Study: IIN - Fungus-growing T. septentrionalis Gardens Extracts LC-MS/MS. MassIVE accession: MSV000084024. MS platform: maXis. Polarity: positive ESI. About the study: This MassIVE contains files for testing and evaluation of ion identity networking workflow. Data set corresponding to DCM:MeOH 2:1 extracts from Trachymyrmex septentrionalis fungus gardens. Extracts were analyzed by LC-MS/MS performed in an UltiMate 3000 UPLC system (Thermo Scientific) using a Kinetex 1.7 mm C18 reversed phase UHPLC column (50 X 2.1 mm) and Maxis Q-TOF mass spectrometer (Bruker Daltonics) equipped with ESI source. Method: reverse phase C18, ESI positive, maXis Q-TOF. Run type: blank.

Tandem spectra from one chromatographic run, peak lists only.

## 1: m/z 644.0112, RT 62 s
Intense [>40%] at m/z 644.014 602.024.
Moderate [10-40%] at m/z 582.019 573.996 461.222 310.932 291.917 441.028 457.997 311.946 168.001 371.939.
Faint [<10%] at m/z 296.902 603.030 168.971 502.001 522.158 330.938 617.962 393.979 636.778 524.053.

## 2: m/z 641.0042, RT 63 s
Intense [>40%] at m/z 602.020.
Moderate [10-40%] at m/z 603.036 622.027 455.993 518.003 250.928.
Faint [<10%] at m/z 460.816 601.940 534.699 582.010 454.799 617.912 549.968 311.690.

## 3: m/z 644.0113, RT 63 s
Intense [>40%] at m/z 644.009.
Moderate [10-40%] at m/z 602.035 313.987 582.009 639.998 515.091 229.927 276.916 619.960 455.986 519.933 542.017.
Faint [<10%] at m/z 521.991 209.955 331.956 601.964 347.057 604.061 474.718 562.008 414.868 540.022.

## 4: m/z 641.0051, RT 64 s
Intense [>40%] at m/z 602.023.
Moderate [10-40%] at m/z 604.034 603.007 167.027 518.039 582.011 535.860 602.275 540.758 601.938 617.959 517.992 596.845 605.708.

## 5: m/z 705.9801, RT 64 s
Intense [>40%] at m/z 705.982 602.026 644.005.
Moderate [10-40%] at m/z 685.986 645.008 332.100 302.004 582.013.
Faint [<10%] at m/z 194.879 631.882 615.384 200.040 616.702 547.997 603.030 680.052 622.055 648.597.

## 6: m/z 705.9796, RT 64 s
Intense [>40%] at m/z 705.978 644.012 602.024.
Moderate [10-40%] at m/z 622.030 582.033 161.051 626.173 657.958 685.912 520.023 511.317 677.978 638.960 529.875 191.055 562.033 688.009 371.936.
Faint [<10%] at m/z 685.973 583.016 686.987 643.888.

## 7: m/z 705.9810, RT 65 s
Intense [>40%] at m/z 705.985 644.010 602.022.
Moderate [10-40%] at m/z 622.077 645.014 686.969 353.126 622.038 538.001 659.971 324.855 382.785 686.103 584.027 604.006 374.819 562.020 603.024 641.984 639.011 657.959 442.814.

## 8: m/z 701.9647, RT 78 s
Intense [>40%] at m/z 644.016.
Moderate [10-40%] at m/z 602.018 685.975 538.691 539.996.
Faint [<10%] at m/z 288.925 562.017 694.946 617.738 582.016 330.840 442.783 582.056 685.878 637.774 561.775 623.242 466.656 581.941 310.912.

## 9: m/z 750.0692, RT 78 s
Intense [>40%] at m/z 705.981 129.053.
Moderate [10-40%] at m/z 602.019 695.957 372.966 176.066 622.031 691.906 518.005 528.973 407.865 478.988 534.844 661.772 398.968 542.028 677.985 709.917 711.906 724.026 729.927 514.855.

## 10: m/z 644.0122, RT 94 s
Intense [>40%] at m/z 644.009 602.022.
Moderate [10-40%] at m/z 637.979 520.000 309.956 478.006 582.030 518.008.
Faint [<10%] at m/z 606.086 418.737 438.133 617.943 388.913 562.001 577.964.

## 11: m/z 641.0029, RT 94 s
Intense [>40%] at m/z 602.018 603.024.
Moderate [10-40%] at m/z 458.004 582.017 450.914 538.005 621.938 540.002 517.782 140.074 216.967 328.001 518.013 602.484 327.986 477.983 502.743 604.011 541.010 602.977.
Faint [<10%] at m/z 475.052 486.820.

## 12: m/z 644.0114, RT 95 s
Intense [>40%] at m/z 644.010 602.012.
Moderate [10-40%] at m/z 582.010 373.942 351.960 542.001 521.987.
Faint [<10%] at m/z 551.810 641.985 640.970 453.937 241.794 394.858 202.973 562.028 639.966 541.016 630.983 188.996 602.996 619.975 605.035.

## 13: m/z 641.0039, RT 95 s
Intense [>40%] at m/z 602.029.
Moderate [10-40%] at m/z 641.005 376.996.
Faint [<10%] at m/z 603.019 542.073 400.696 582.047 427.011 234.952 582.028 486.739 454.818 519.999 602.107 372.831 517.993 522.722 604.037 580.115 459.366.

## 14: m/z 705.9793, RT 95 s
Intense [>40%] at m/z 705.977 644.014 602.028.
Moderate [10-40%] at m/z 622.036 685.979 582.020 535.958.
Faint [<10%] at m/z 449.934 516.674 523.264 631.738 603.081 580.619 396.805 507.069 596.951 645.008 617.960 475.964 504.722 542.007.

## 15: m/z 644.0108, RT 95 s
Intense [>40%] at m/z 644.016 602.027.
Faint [<10%] at m/z 455.973 431.998 520.825 607.212 417.964 582.015 486.063 562.009 599.952 602.946 498.978 477.939 542.005 603.010 413.989 393.197 466.809 332.933 459.987 499.987.

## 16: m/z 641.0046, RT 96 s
Intense [>40%] at m/z 602.017.
Moderate [10-40%] at m/z 641.002 540.022 191.973 603.032.
Faint [<10%] at m/z 330.989 582.029 248.971 307.192 509.890 501.117 619.957 550.697 420.415 311.234 453.986 621.995 166.964 518.030 328.820 538.012.

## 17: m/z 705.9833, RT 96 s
Intense [>40%] at m/z 644.014 602.021 705.979.
Moderate [10-40%] at m/z 582.020 622.036 617.956 525.163 431.197 455.983 516.022 602.101 321.985 537.876 274.910 522.111 498.034 518.002 685.973 619.947.
Faint [<10%] at m/z 571.960 510.736 604.006.

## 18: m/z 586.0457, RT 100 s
Intense [>40%] at m/z 558.017.
Moderate [10-40%] at m/z 586.040 475.996 455.994 204.984 495.984 421.073 186.966 331.970 391.978 476.987 248.975 352.016.
Faint [<10%] at m/z 393.977 393.947 560.034 561.012 584.144 475.303 433.982 413.970 558.996.

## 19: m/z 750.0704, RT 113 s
Intense [>40%] at m/z 705.973.
Moderate [10-40%] at m/z 129.052 622.023 601.997 270.888 685.952 706.978 128.129 161.999 693.965 695.959 658.011 585.875 588.888 398.968 227.049 259.790.
Faint [<10%] at m/z 573.441 568.752 651.888 436.024 541.001.

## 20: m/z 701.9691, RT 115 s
Intense [>40%] at m/z 644.009.
Moderate [10-40%] at m/z 602.015 582.025 453.990 579.963 622.095 507.073 605.936 622.012 350.950 681.250.
Faint [<10%] at m/z 644.987 636.264 577.101 619.999 677.993.

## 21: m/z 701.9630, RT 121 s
Intense [>40%] at m/z 644.007.
Moderate [10-40%] at m/z 645.002 602.017 226.979 656.959 287.950 685.969 645.033 373.115 622.050.
Faint [<10%] at m/z 619.960 401.798 543.004 639.966 412.021 370.954 582.030 592.953 451.731 623.014 665.979 376.802.

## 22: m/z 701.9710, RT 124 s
Intense [>40%] at m/z 644.003 602.018.
Moderate [10-40%] at m/z 622.027 645.034 429.881 544.029 515.961 493.002 646.020 393.904 558.042 588.655 225.051.
Faint [<10%] at m/z 497.336 581.998 174.050 477.723 655.124 323.714 679.991 602.101.

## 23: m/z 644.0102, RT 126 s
Intense [>40%] at m/z 644.009 602.026.
Moderate [10-40%] at m/z 603.016 639.974 599.977 232.932.
Faint [<10%] at m/z 582.036 518.006 330.994 641.021 328.918 558.004 455.993 426.448 391.972 604.049 248.978 261.742 333.214 617.951 592.939 444.344.

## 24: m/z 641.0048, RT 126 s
Intense [>40%] at m/z 602.016.
Moderate [10-40%] at m/z 603.035 582.012 601.973 517.997 556.792 300.975 522.000 637.966 217.153.
Faint [<10%] at m/z 512.130 251.080 601.893 596.071 446.824 619.963 354.913 562.005 554.786.

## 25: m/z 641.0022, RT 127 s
Intense [>40%] at m/z 602.022.
Moderate [10-40%] at m/z 631.514 455.978 538.017 518.008 331.217 290.982.
Faint [<10%] at m/z 603.003 630.982 475.165 602.105 582.038 582.010 446.771 540.007 502.113 477.967 539.001 620.979 637.960 322.933 621.043.

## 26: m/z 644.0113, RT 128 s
Intense [>40%] at m/z 644.008 602.027.
Moderate [10-40%] at m/z 619.954 639.960 371.969 582.002.
Faint [<10%] at m/z 518.022 298.877 459.987 416.876 455.985 637.960 582.035 229.973 583.019 603.024 228.979 401.712 544.805 590.505 393.959 521.982.

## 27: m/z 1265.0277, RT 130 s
Intense [>40%] at m/z 644.014.
Moderate [10-40%] at m/z 645.012 644.075.
Faint [<10%] at m/z 1128.729 627.541 853.919 647.018 1082.693 598.724 1123.968 929.549 643.954 1227.754 456.788 1127.853 646.039 460.736.

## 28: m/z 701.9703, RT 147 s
Intense [>40%] at m/z 644.011.
Moderate [10-40%] at m/z 361.002 661.428 318.903 402.714 356.034 665.964 244.095 485.199 601.935 452.131 685.967 536.789 506.683.
Faint [<10%] at m/z 557.875 511.254 515.220 602.025 341.140 562.008 538.799 403.226.

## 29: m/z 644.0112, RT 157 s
Intense [>40%] at m/z 602.024 644.007.
Moderate [10-40%] at m/z 619.963 300.987 623.990 639.989 518.010 427.886 538.011 539.996.
Faint [<10%] at m/z 290.985 387.445 311.990 582.023 558.024 316.951 640.989 376.030 269.962 440.002 277.891 286.881.

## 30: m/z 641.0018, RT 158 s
Intense [>40%] at m/z 602.023 641.000.
Moderate [10-40%] at m/z 533.053 300.994 603.047 622.005 289.990.
Faint [<10%] at m/z 540.000 619.958 582.018 316.870 452.864 559.455 476.003 218.196 579.986 413.947 492.678 520.825 453.992 475.120 601.826.

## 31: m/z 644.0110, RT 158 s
Intense [>40%] at m/z 644.013 602.025.
Moderate [10-40%] at m/z 539.994 518.007 640.970 638.022 211.114 538.176 561.997 563.028 541.037 184.979 330.924 402.789 320.982.
Faint [<10%] at m/z 333.998 601.748 606.459 310.993 212.924 267.937 326.025.

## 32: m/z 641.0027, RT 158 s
Intense [>40%] at m/z 602.021.
Moderate [10-40%] at m/z 640.997 603.033 582.015 477.022 562.011 575.767.
Faint [<10%] at m/z 563.004 531.135 330.993 602.237 451.161 554.949 622.034 612.146 545.231 478.836 522.825 547.302 337.725 412.137 601.928.

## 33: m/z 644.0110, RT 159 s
Intense [>40%] at m/z 644.008 602.027.
Moderate [10-40%] at m/z 639.960 435.970 631.011 603.040 539.990 378.071.
Faint [<10%] at m/z 582.013 244.138 518.002 288.927 456.854 455.994 248.980 229.917 331.949 393.981 432.947 572.916 617.996 479.987.

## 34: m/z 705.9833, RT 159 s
Intense [>40%] at m/z 705.978 644.012.
Moderate [10-40%] at m/z 602.034 582.015 645.008 622.022 604.043 147.082 659.991 310.967 361.078 413.988.
Faint [<10%] at m/z 323.165 640.998 520.741 543.870 385.158 472.813 665.969 667.009 590.781 497.980.

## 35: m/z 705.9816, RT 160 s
Intense [>40%] at m/z 644.023 705.985.
Moderate [10-40%] at m/z 602.026 603.021 400.167 495.169 622.047 157.015 580.838 311.373 636.183 216.930 554.190 165.047 638.995 582.040 258.108 385.149 527.087 685.965 475.981 604.978.

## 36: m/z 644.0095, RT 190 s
Intense [>40%] at m/z 602.019 644.011.
Moderate [10-40%] at m/z 603.012 245.026 562.023 310.983 579.930 631.065 517.992 105.983.
Faint [<10%] at m/z 186.958 261.001 456.984 484.785 167.124 457.968 277.993 549.697 639.325 439.970 394.948 454.015.

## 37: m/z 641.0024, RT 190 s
Intense [>40%] at m/z 602.023.
Moderate [10-40%] at m/z 641.003 603.020 540.007.
Faint [<10%] at m/z 412.492 582.022 351.965 291.933 500.952 490.154 461.076 342.237 218.104 426.161 451.038 326.212 521.443 490.715 455.991 520.026 519.934 537.990.

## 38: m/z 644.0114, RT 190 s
Intense [>40%] at m/z 602.024 644.014.
Moderate [10-40%] at m/z 604.033 582.009 619.976 332.932 603.031 540.015.
Faint [<10%] at m/z 302.846 595.965 120.084 458.012 542.009 639.968 538.007 624.039 518.098 232.919 368.818 520.919 561.907 264.996.

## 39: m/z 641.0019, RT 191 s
Intense [>40%] at m/z 602.023.
Moderate [10-40%] at m/z 582.013 640.999.
Faint [<10%] at m/z 597.216 350.950 330.990 602.634 631.006 495.136 457.975 601.928 484.244 518.009 534.794 619.967 418.956 539.167 603.032 575.966 471.189 583.023 602.994.

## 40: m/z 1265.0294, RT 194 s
Intense [>40%] at m/z 644.011.
Moderate [10-40%] at m/z 645.007 466.790 818.003.
Faint [<10%] at m/z 806.629 830.653 553.715 1129.674 740.884 852.781 271.160 1147.822 603.719 692.985 1075.758 538.783 875.421 1045.697 647.029 864.712 1049.142 646.009.

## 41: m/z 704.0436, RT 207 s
Intense [>40%] at m/z 644.010.
Moderate [10-40%] at m/z 602.016 645.013 446.944 444.207 246.975 359.027 657.990 496.933 509.251 581.304 424.804 357.844 478.004.
Faint [<10%] at m/z 474.826 617.979 455.996 380.913 553.025 574.867 495.997 310.911.

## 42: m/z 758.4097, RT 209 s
Intense [>40%] at m/z 344.181.
Moderate [10-40%] at m/z 588.304 589.295 491.241 245.128 227.098 345.184 269.165 677.955 229.118 217.129 695.963 140.067 436.060 375.242 194.864 715.956 342.185 474.257 200.110 602.049 625.790.

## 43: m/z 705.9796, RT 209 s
Intense [>40%] at m/z 644.014.
Moderate [10-40%] at m/z 705.985 602.024 685.982 603.029 644.992 296.992 398.668 560.788 339.942 426.733 443.294 519.075.
Faint [<10%] at m/z 517.784 480.887 291.986 449.904 560.741 679.971 507.780 378.842 426.790.

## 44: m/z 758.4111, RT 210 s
Intense [>40%] at m/z 344.187 217.137 140.068.
Moderate [10-40%] at m/z 622.033 199.116 567.422 268.168 677.982 695.938 244.917 426.462 351.011 588.272 245.126 375.176 227.101 442.280 245.088 247.126 685.951 540.001 171.110.

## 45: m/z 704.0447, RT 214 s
Intense [>40%] at m/z 644.010 602.031.
Moderate [10-40%] at m/z 645.025 608.830 687.000 598.772.
Faint [<10%] at m/z 411.950 156.074 685.963 230.110 582.010 475.817 510.853 599.993 677.984 471.110 629.023 637.966 639.042 507.218 679.979 537.160.

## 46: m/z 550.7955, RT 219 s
Intense [>40%] at m/z 230.113.
Moderate [10-40%] at m/z 493.997 337.225 136.076 347.199 325.221 334.154 548.056 341.125 324.954 374.223 343.203.
Faint [<10%] at m/z 349.191 444.175 488.782 548.022 502.372 269.155.

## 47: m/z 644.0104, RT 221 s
Intense [>40%] at m/z 602.017 644.012.
Moderate [10-40%] at m/z 637.984 540.003 453.131 639.966 173.047 563.008 582.010 246.925 640.969 354.948.
Faint [<10%] at m/z 250.803 517.994 563.079 141.008 455.991 562.017 558.921 435.978 530.770 125.990.

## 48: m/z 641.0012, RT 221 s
Intense [>40%] at m/z 602.028.
Moderate [10-40%] at m/z 641.004 603.028 371.967.
Faint [<10%] at m/z 582.010 240.040 453.062 310.991 347.315 541.001 481.003 611.246 321.001 518.008 603.063 604.965 568.900 291.943 479.978 604.619 456.985 602.454.

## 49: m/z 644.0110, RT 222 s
Intense [>40%] at m/z 644.011 602.024.
Moderate [10-40%] at m/z 603.019 518.016 524.761 437.968 543.006 538.949 626.889 619.950 433.859 637.978 199.023 499.986 539.025 421.039 456.003 639.978 228.046 599.966.
Faint [<10%] at m/z 622.064 557.966.

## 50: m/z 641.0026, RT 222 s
Intense [>40%] at m/z 602.028.
Moderate [10-40%] at m/z 641.002 603.027 540.024.
Faint [<10%] at m/z 582.020 278.979 373.973 541.011 475.140 526.992 638.005 318.974 309.989 580.933 468.792 356.780 521.969 536.914 536.854 604.038 557.881 479.987.

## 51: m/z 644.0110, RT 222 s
Intense [>40%] at m/z 644.007 602.032.
Moderate [10-40%] at m/z 603.030 330.950 582.021 332.950 583.006.
Faint [<10%] at m/z 280.983 518.005 371.972 480.960 573.871 288.980 494.983 270.974 382.761 495.993 270.107 270.699 316.942 586.299 550.025.

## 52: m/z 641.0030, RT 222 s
Intense [>40%] at m/z 602.031.
Moderate [10-40%] at m/z 538.008 540.007 603.025 136.917 419.043.
Faint [<10%] at m/z 536.118 498.150 597.936 562.942 434.815 476.710 562.994 420.753 582.008 456.995 519.992 562.023 448.906 207.960 541.999 554.958.

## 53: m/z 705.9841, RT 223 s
Intense [>40%] at m/z 644.007.
Moderate [10-40%] at m/z 622.024 582.031 602.025 705.976 591.235 513.866 185.025 686.003 125.989 392.206 603.927.
Faint [<10%] at m/z 346.878 622.078 641.002 489.935 645.012 697.991 581.830 646.003 547.097 571.609.

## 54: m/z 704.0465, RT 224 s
Intense [>40%] at m/z 644.011.
Moderate [10-40%] at m/z 602.016 216.951 640.994 178.966 378.884 603.044 582.908 418.980 488.068 550.676.
Faint [<10%] at m/z 298.858 407.245 666.978 404.829 622.033 643.950 401.872 622.094 645.028 216.896 624.048.

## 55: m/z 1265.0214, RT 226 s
Intense [>40%] at m/z 644.013.
Moderate [10-40%] at m/z 645.020 107.969 802.429 596.823 785.872.
Faint [<10%] at m/z 646.017 568.824 1104.596 582.739 892.767 967.737 1027.090 301.203 1056.581 1209.050 582.781 582.966 850.234 887.568 444.137 1189.782.

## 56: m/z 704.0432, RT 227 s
Intense [>40%] at m/z 644.015.
Moderate [10-40%] at m/z 639.912 151.071 645.035 157.095.
Faint [<10%] at m/z 352.981 385.919 685.986 602.159 647.214 434.187 619.922 695.956 501.160 667.070 601.935 534.735 602.061 644.995 514.758 565.944 473.075.

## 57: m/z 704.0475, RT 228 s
Intense [>40%] at m/z 644.006.
Moderate [10-40%] at m/z 602.035 645.014 524.675 543.715 685.971 125.056 496.979.
Faint [<10%] at m/z 675.967 517.997 465.217 431.911 622.023 606.334 554.699 643.054 583.919 630.987 444.782.

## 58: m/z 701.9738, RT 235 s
Intense [>40%] at m/z 644.008.
Moderate [10-40%] at m/z 556.841 536.969 329.960 328.274.
Faint [<10%] at m/z 518.686 646.005 342.968 433.018 582.007 622.019 534.096 549.107 548.706 685.994 308.978.

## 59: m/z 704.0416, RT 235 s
Intense [>40%] at m/z 644.008.
Moderate [10-40%] at m/z 602.017 685.972 526.028 645.012 223.074 510.268 550.882 473.927 430.866 686.981 419.232 219.102 326.115 417.071 511.107.
Faint [<10%] at m/z 542.126 623.038 480.793 472.943 451.757 540.004.

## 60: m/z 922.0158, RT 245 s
Intense [>40%] at m/z 922.011.
Moderate [10-40%] at m/z 141.068 480.209 479.143 659.079 644.011 400.174 762.285 699.941 664.640 755.456.
Faint [<10%] at m/z 692.999 748.894 263.921 762.737 847.865 238.854 453.247 770.749 781.117 660.008 790.984.
